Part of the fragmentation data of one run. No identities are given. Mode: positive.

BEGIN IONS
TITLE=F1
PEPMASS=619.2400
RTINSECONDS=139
619.243 100
519.194 53
601.237 31
445.183 29
562.101 16
520.202 16
502.167 15
427.170 13
503.179 12
345.132 11
END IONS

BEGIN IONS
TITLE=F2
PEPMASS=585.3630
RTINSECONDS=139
548.086 100
547.084 18
546.088 16
242.048 11
288.078 10
567.197 6
423.052 6
349.037 6
431.125 6
520.098 6
END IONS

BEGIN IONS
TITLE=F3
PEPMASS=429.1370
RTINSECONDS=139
398.150 100
369.147 75
242.048 64
411.157 38
393.147 34
351.137 33
399.153 26
397.140 21
363.137 21
309.126 16
END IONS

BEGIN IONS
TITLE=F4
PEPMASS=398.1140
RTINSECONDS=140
266.088 100
381.194 59
368.138 51
319.075 50
396.132 46
350.129 39
379.135 34
272.107 30
202.107 27
366.123 21
END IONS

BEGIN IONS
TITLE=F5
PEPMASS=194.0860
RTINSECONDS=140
178.050 100
192.065 52
138.066 40
180.064 39
177.051 35
167.058 21
113.965 20
165.042 18
166.047 17
72.938 16
END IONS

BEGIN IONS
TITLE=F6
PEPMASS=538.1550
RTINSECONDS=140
361.095 100
296.059 31
305.044 30
198.090 20
362.099 19
264.037 17
343.085 16
166.055 16
251.037 16
348.101 13
END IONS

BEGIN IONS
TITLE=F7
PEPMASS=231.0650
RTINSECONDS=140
194.137 100
193.136 23
190.049 11
204.070 8
189.096 7
202.088 7
231.067 6
216.089 6
175.089 6
196.082 5
END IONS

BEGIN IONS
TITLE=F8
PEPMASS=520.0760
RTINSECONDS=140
406.113 100
423.140 88
441.130 87
391.107 84
361.093 80
443.139 74
505.179 62
365.129 56
445.143 55
475.160 51
END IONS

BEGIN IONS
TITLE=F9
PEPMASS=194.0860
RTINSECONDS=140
178.051 100
138.067 72
192.067 58
177.058 56
180.066 41
113.966 39
177.018 16
178.018 16
178.084 16
166.051 15
END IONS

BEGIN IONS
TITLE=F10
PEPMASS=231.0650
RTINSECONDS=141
194.136 100
202.085 40
231.069 39
193.135 35
174.052 18
204.066 18
216.067 16
150.058 14
215.027 14
190.100 13
END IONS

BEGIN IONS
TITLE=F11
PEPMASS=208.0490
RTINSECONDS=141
193.073 100
178.049 43
193.038 40
191.034 32
192.064 20
195.089 19
165.039 17
193.052 17
194.020 16
194.048 11
END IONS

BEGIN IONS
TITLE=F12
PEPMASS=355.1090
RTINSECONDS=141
222.099 100
162.078 20
223.101 16
136.062 9
180.088 8
204.088 6
336.216 2
87.044 2
224.104 2
181.088 1
END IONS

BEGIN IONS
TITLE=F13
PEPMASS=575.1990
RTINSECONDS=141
425.156 100
557.199 67
477.148 57
575.204 40
445.177 29
426.157 25
459.197 19
559.215 19
559.186 19
382.147 16
END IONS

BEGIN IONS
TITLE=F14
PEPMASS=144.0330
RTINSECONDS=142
128.048 100
117.069 96
115.054 59
118.066 53
127.053 50
103.053 38
END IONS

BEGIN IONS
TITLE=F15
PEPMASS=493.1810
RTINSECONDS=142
462.203 100
444.191 85
331.167 82
355.168 72
373.178 66
152.057 65
475.208 50
274.071 48
313.157 42
415.191 42
END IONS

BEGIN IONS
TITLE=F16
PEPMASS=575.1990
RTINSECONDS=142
477.146 100
427.170 34
559.197 33
434.135 16
478.150 16
459.200 13
136.063 10
442.196 10
460.132 10
425.155 10
END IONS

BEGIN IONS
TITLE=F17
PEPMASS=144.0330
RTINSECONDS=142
117.071 100
127.055 92
118.066 52
128.051 47
144.033 41
142.066 29
END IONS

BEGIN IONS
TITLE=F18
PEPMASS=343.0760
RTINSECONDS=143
325.104 100
203.082 50
282.099 30
275.115 29
326.108 26
315.123 17
164.070 14
297.110 12
194.069 11
301.093 9
END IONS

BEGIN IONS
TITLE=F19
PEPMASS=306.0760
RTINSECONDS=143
246.099 100
201.078 22
229.071 19
247.082 17
279.049 14
219.088 12
247.105 12
289.095 8
276.087 7
251.053 6
END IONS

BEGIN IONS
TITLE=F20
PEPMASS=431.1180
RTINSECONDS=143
395.128 100
413.136 63
135.045 44
292.119 37
302.124 36
238.052 33
146.028 26
172.043 23
414.139 23
396.131 19
END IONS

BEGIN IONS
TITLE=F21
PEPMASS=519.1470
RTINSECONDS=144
503.218 100
501.146 60
441.133 38
504.165 38
180.092 37
486.158 35
300.014 32
418.127 31
419.119 30
502.158 30
END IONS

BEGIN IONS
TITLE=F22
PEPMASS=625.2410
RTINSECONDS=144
493.205 100
152.058 48
494.206 32
475.195 29
288.123 26
592.243 21
424.071 13
506.091 10
495.203 8
476.202 8
END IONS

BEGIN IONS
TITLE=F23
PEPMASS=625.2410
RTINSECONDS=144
493.204 100
152.058 29
475.195 25
494.205 22
288.124 15
592.242 13
461.180 8
506.076 7
424.070 6
476.201 6
END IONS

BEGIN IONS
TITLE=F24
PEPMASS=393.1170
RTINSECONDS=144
300.109 100
216.088 61
301.111 16
240.088 10
217.090 9
361.126 9
375.140 7
204.087 7
230.105 6
343.114 5
END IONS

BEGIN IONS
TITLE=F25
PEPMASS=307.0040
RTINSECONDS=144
278.102 100
276.086 19
279.049 15
251.056 7
296.113 6
279.108 5
223.966 3
194.084 3
188.073 2
277.091 2
END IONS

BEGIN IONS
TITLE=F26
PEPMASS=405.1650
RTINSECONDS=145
274.107 100
362.195 89
291.133 72
387.154 64
388.174 53
369.149 45
405.163 40
292.126 36
213.047 26
368.139 25
END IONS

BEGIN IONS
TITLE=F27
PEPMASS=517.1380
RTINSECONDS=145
300.013 100
417.124 70
486.181 69
386.111 45
500.196 43
282.003 42
501.160 38
416.120 37
501.220 36
499.140 33
END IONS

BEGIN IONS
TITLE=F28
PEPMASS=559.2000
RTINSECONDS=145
136.062 100
427.173 59
426.177 24
428.181 22
459.136 16
313.096 16
282.000 14
310.092 14
327.120 13
140.072 13
END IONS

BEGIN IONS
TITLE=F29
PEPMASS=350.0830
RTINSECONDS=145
222.098 100
335.151 46
250.068 38
211.062 21
166.051 21
185.080 17
162.077 14
332.114 14
193.086 13
136.061 12
END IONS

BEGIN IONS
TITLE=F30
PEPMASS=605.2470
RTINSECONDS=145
152.058 100
475.192 95
441.188 82
605.255 63
459.200 54
457.188 41
573.228 23
328.105 21
306.132 18
442.184 17
END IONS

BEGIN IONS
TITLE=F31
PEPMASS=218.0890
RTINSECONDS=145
165.042 100
192.103 48
178.048 43
201.049 40
200.129 39
175.079 36
160.040 33
136.078 30
141.009 29
162.058 27
END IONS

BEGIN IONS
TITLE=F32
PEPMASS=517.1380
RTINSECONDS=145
386.107 100
300.015 79
417.130 65
500.199 61
502.138 57
282.005 55
418.163 54
404.142 47
502.169 44
387.117 43
END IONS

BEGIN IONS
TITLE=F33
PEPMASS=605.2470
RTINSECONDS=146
475.194 100
605.252 57
152.059 56
459.197 49
441.185 45
457.181 20
328.104 19
573.233 18
460.198 15
442.185 15
END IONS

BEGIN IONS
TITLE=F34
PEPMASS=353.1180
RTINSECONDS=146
222.099 100
335.150 49
151.075 19
288.133 18
162.077 18
193.087 14
317.139 12
336.153 11
180.088 9
136.061 8
END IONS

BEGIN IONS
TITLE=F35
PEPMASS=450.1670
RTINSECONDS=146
335.123 100
318.097 79
388.174 54
406.187 41
431.181 29
195.066 26
336.127 20
319.100 18
389.175 16
124.039 16
END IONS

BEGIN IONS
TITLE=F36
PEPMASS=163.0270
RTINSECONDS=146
135.079 100
123.042 95
144.044 90
148.051 81
110.036 81
93.033 62
148.037 53
END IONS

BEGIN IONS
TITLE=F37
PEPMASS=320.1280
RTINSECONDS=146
237.980 100
279.008 37
302.159 32
255.991 18
224.130 17
242.141 14
206.118 14
196.134 13
238.145 13
238.984 13
END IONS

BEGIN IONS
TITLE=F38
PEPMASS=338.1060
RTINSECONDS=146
164.094 100
165.099 8
306.103 5
323.157 5
306.090 5
228.087 5
130.049 4
165.087 3
324.141 3
154.088 2
END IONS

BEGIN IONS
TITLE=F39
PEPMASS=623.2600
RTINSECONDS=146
493.205 100
591.240 49
152.057 36
459.199 35
623.268 32
494.207 23
592.240 19
491.230 16
460.205 9
237.978 9
END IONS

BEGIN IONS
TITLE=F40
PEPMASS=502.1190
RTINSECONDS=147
370.076 100
237.979 83
389.156 58
460.220 56
372.130 52
487.204 47
371.080 31
338.056 29
195.969 23
461.221 18
END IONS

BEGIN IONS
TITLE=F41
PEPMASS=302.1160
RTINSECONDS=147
223.964 100
263.055 67
188.071 59
238.142 52
302.119 43
284.090 43
264.988 38
262.994 26
264.064 25
219.968 22
END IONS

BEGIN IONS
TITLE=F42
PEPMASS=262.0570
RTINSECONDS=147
248.092 100
235.056 58
204.085 44
248.032 43
246.104 31
248.072 26
154.084 25
206.078 24
221.981 22
207.064 21
END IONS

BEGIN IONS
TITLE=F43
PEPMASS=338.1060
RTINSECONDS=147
164.093 100
322.139 78
324.144 28
306.097 16
208.096 13
323.161 12
297.066 10
154.086 8
323.096 8
279.042 8
END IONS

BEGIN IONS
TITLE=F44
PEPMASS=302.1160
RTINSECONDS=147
223.967 100
264.988 46
263.056 45
263.991 41
288.113 39
221.961 36
288.178 34
219.971 33
285.082 31
188.074 31
END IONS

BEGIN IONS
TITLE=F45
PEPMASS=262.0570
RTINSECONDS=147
248.091 100
248.032 41
246.112 27
206.078 22
235.060 17
246.071 13
180.065 13
245.081 13
180.958 12
205.053 11
END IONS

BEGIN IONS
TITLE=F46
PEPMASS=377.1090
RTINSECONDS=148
243.088 100
244.090 15
359.135 11
360.135 3
172.087 3
198.066 2
200.083 2
245.094 2
334.139 1
341.119 1
END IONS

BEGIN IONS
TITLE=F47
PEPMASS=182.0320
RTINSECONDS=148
167.058 100
166.050 50
168.063 10
140.049 5
165.054 4
97.967 3
165.019 2
169.063 2
98.962 2
98.061 2
END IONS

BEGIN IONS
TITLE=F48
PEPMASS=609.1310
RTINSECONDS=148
509.084 100
237.980 86
262.129 85
459.197 80
441.188 50
282.007 40
152.057 40
510.159 31
510.087 26
442.181 22
END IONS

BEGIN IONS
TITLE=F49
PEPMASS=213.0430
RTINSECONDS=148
167.061 100
195.057 72
194.056 41
198.066 38
188.071 23
185.068 22
194.082 18
168.065 16
185.106 16
129.069 14
END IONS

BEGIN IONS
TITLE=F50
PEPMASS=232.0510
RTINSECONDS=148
173.044 100
217.071 86
206.079 74
203.101 71
175.038 66
176.055 66
190.073 53
204.085 50
159.025 47
213.092 46
END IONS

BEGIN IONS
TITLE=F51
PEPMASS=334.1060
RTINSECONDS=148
234.095 100
316.136 49
235.095 17
217.067 12
317.110 10
233.091 10
288.145 9
190.068 8
315.124 8
173.043 7
END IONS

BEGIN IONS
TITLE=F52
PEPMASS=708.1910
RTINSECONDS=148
509.086 100
508.074 48
590.117 47
547.117 42
282.009 38
510.087 33
237.979 27
591.119 25
548.127 22
546.122 21
END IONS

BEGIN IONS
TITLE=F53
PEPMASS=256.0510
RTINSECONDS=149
213.091 100
228.099 50
214.091 23
228.111 22
241.084 20
200.108 19
229.111 9
198.110 9
217.086 9
172.045 9
END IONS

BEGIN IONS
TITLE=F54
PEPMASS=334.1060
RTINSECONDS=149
316.134 100
234.094 97
151.075 34
221.096 30
315.099 26
175.087 23
317.117 23
176.054 18
317.139 18
235.098 15
END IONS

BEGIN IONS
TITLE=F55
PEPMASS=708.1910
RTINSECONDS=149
590.120 100
314.033 83
689.256 69
675.250 66
593.183 63
632.236 53
282.007 48
590.176 44
301.013 44
693.238 44
END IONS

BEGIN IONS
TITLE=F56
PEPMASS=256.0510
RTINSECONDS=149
213.089 100
228.103 76
214.096 24
229.107 21
200.109 21
238.088 20
231.100 13
217.085 13
135.042 10
239.090 9
END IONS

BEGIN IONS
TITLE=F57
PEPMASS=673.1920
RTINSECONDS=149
573.139 100
314.030 89
574.140 31
656.239 16
657.229 15
455.070 14
396.071 13
575.140 13
316.036 13
255.986 12
END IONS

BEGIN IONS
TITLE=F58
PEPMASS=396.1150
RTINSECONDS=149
180.088 100
162.077 15
181.090 10
337.088 5
297.074 3
378.133 3
282.100 3
195.969 3
313.083 2
232.083 2
END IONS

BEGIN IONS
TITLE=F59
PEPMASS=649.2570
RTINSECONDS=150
649.259 100
535.191 66
631.250 64
518.166 29
632.252 25
633.249 23
536.196 22
452.191 21
617.232 14
619.242 11
END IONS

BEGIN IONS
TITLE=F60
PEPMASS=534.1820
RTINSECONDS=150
418.153 100
435.176 97
519.196 78
516.187 76
517.196 67
436.168 60
517.222 51
135.044 46
166.048 44
419.151 41
END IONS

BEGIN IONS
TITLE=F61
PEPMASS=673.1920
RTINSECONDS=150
656.244 100
560.183 65
364.041 51
657.241 50
434.176 48
86.097 43
306.002 42
245.182 41
613.235 40
543.154 39
END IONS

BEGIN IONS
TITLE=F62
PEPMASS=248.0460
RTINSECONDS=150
166.050 100
140.070 67
141.073 36
230.081 32
202.085 23
220.096 18
204.103 18
167.054 13
232.097 13
193.048 13
END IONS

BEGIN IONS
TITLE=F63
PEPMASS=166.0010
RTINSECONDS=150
151.040 100
150.055 19
137.022 11
139.070 10
152.046 8
148.038 8
109.062 7
95.050 7
127.048 7
137.057 7
END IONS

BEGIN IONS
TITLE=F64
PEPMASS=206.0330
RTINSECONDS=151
163.076 100
193.048 26
164.078 24
140.070 15
178.084 11
160.075 9
85.028 8
193.034 7
135.082 7
164.021 7
END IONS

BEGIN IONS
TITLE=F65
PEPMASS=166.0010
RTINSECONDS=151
151.039 100
150.056 24
125.061 12
141.069 12
127.058 10
110.036 8
147.034 8
150.030 8
67.020 7
148.029 6
END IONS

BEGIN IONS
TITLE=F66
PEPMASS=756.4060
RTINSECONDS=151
245.186 100
86.096 79
248.091 22
478.207 17
458.183 17
140.071 16
246.191 13
235.094 12
440.167 12
496.217 11
END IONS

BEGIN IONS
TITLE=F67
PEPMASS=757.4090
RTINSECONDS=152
245.187 100
86.097 84
478.207 24
140.072 17
248.092 17
246.190 15
458.182 14
301.107 12
209.081 10
235.097 10
END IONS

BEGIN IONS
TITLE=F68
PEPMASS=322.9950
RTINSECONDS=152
275.024 100
247.028 63
276.031 19
191.083 13
308.117 13
180.065 13
248.034 11
305.026 10
277.020 10
307.127 9
END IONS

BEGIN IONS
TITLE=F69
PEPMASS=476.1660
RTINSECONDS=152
436.197 100
365.135 65
348.107 52
332.078 33
253.107 32
248.091 28
255.121 27
362.121 25
379.150 24
152.056 23
END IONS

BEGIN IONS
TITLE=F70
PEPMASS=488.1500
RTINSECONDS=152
453.166 100
229.063 50
203.047 49
471.171 45
452.152 44
166.053 41
265.121 39
470.160 39
200.130 35
135.044 33
END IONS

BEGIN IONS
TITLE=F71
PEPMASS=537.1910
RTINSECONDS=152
396.143 100
440.170 80
248.092 72
350.135 55
422.149 55
270.112 53
135.044 52
315.085 52
420.160 50
166.049 50
END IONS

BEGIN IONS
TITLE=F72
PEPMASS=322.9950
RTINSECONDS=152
275.023 100
304.083 62
247.028 47
306.100 45
305.026 34
293.034 28
305.110 26
305.087 21
193.014 20
247.041 20
END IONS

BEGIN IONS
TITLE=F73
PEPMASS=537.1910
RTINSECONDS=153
537.197 100
437.149 62
518.195 46
440.173 44
315.090 44
274.106 39
135.045 38
422.144 34
142.122 31
436.158 29
END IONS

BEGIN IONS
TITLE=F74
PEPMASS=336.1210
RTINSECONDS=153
311.155 100
320.112 59
164.092 49
122.072 48
190.088 26
318.099 25
294.130 23
130.067 21
177.055 17
318.151 17
END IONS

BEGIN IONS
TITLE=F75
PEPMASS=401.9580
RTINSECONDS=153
270.062 100
194.084 44
291.135 17
102.055 15
271.064 15
272.079 13
183.148 11
307.175 8
386.132 8
130.089 8
END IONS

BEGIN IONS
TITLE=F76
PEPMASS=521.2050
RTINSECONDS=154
347.144 100
198.090 88
409.175 43
407.160 34
184.073 32
505.204 29
180.087 25
392.152 24
104.105 20
421.163 18
END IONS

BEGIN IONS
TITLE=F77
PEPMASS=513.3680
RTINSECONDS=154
400.101 100
140.073 96
499.171 66
372.132 47
116.110 37
499.152 36
248.098 31
498.167 30
235.094 30
109.029 22
END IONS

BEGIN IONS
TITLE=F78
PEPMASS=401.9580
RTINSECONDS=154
194.086 100
270.062 90
291.138 67
102.056 42
183.148 23
307.168 21
272.079 19
130.088 17
177.059 16
340.229 13
END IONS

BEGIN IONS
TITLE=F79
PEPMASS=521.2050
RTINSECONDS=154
198.091 100
180.088 74
409.166 54
392.140 47
347.145 40
135.046 38
274.110 29
307.130 28
410.172 27
140.069 27
END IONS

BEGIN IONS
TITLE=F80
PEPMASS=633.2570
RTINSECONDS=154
633.257 100
245.187 47
86.098 39
459.198 38
615.248 33
533.219 23
441.185 22
519.191 18
246.190 15
601.249 15
END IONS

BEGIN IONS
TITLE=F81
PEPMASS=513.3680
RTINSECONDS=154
499.172 100
400.100 81
372.130 35
417.131 34
333.124 29
274.108 24
335.096 23
499.094 21
498.173 20
140.073 19
END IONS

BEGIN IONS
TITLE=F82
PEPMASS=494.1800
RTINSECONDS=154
377.166 100
140.070 100
248.091 94
463.171 92
250.109 72
362.118 69
394.191 63
294.090 62
451.244 59
348.099 54
END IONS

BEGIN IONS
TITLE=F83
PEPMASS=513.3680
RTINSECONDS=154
499.167 100
400.101 62
372.132 45
417.122 30
109.066 21
498.174 21
384.159 20
481.161 19
358.132 17
135.045 17
END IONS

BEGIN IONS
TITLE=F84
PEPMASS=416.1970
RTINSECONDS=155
216.123 100
159.065 18
123.117 12
217.125 11
242.138 7
102.091 5
115.040 5
176.091 4
84.081 3
202.106 3
END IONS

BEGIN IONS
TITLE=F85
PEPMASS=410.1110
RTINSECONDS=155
310.089 100
396.162 20
392.133 17
311.090 16
293.063 12
378.114 8
86.097 6
180.063 5
251.139 5
234.113 4
END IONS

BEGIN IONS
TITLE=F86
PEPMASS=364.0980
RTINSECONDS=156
252.084 100
348.143 32
280.118 11
253.087 8
282.006 8
180.064 6
235.058 5
204.122 4
349.144 4
346.130 4
END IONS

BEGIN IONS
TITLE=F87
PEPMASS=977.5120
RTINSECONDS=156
199.180 100
227.177 34
86.098 33
656.148 27
290.115 19
653.201 15
556.107 13
593.240 12
408.246 12
580.175 11
END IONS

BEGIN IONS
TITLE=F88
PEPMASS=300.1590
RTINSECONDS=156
282.124 100
216.122 46
238.141 24
283.111 24
284.089 24
176.092 22
202.109 20
254.114 19
254.137 18
193.138 18
END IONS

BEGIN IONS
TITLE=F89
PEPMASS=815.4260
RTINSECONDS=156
334.016 100
718.215 96
684.275 94
180.054 85
279.171 84
338.047 84
266.099 74
123.115 67
363.139 63
476.173 61
END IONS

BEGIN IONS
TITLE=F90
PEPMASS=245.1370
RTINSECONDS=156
216.101 100
217.062 62
245.140 28
217.106 23
166.050 21
140.070 17
218.068 13
215.046 13
188.108 12
145.099 10
END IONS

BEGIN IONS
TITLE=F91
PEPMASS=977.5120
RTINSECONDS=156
265.130 100
608.134 95
109.027 89
645.158 88
136.074 87
501.127 81
437.175 79
171.155 74
238.111 74
154.084 71
END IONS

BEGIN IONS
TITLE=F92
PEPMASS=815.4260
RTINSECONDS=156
648.241 100
262.106 54
155.088 51
607.171 45
345.095 42
784.263 39
354.106 36
699.241 34
684.115 33
624.157 32
END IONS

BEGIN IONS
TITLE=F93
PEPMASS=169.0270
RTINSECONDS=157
128.050 100
129.055 16
152.034 12
101.038 11
153.022 10
140.038 10
127.053 10
146.060 9
151.040 9
77.035 8
END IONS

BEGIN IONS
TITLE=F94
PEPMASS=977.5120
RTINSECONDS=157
400.096 100
942.344 89
410.129 84
557.152 78
857.117 78
662.916 75
193.048 68
172.152 67
882.167 65
229.153 64
END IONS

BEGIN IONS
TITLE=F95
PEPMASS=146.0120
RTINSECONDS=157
128.050 100
129.053 14
END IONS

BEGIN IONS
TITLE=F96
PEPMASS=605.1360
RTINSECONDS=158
380.078 100
378.066 96
377.056 86
489.166 85
466.081 68
421.077 67
395.087 66
420.037 64
492.055 60
394.081 55
END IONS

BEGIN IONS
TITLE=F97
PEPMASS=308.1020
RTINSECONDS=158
290.101 100
138.017 28
180.066 20
291.106 16
290.139 14
195.065 14
181.070 7
154.085 7
196.095 7
194.083 7
END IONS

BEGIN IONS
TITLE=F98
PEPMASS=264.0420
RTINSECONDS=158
248.091 100
246.076 61
249.097 15
247.082 11
203.089 9
154.087 9
155.090 9
124.047 8
140.071 7
207.123 6
END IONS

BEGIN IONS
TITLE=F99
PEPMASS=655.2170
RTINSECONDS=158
146.026 100
655.220 85
100.022 62
638.216 61
637.179 53
619.192 39
637.220 34
453.094 32
448.154 31
543.134 24
END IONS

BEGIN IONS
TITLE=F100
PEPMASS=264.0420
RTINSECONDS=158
248.091 100
246.074 21
203.092 18
249.093 12
220.117 11
235.115 9
125.056 7
232.097 5
202.087 5
96.053 5
END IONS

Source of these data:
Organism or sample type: Lecanicillium psalliotae
Mass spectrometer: Xevo TQ MS
Medium: brown rice
Strain: H35
Project: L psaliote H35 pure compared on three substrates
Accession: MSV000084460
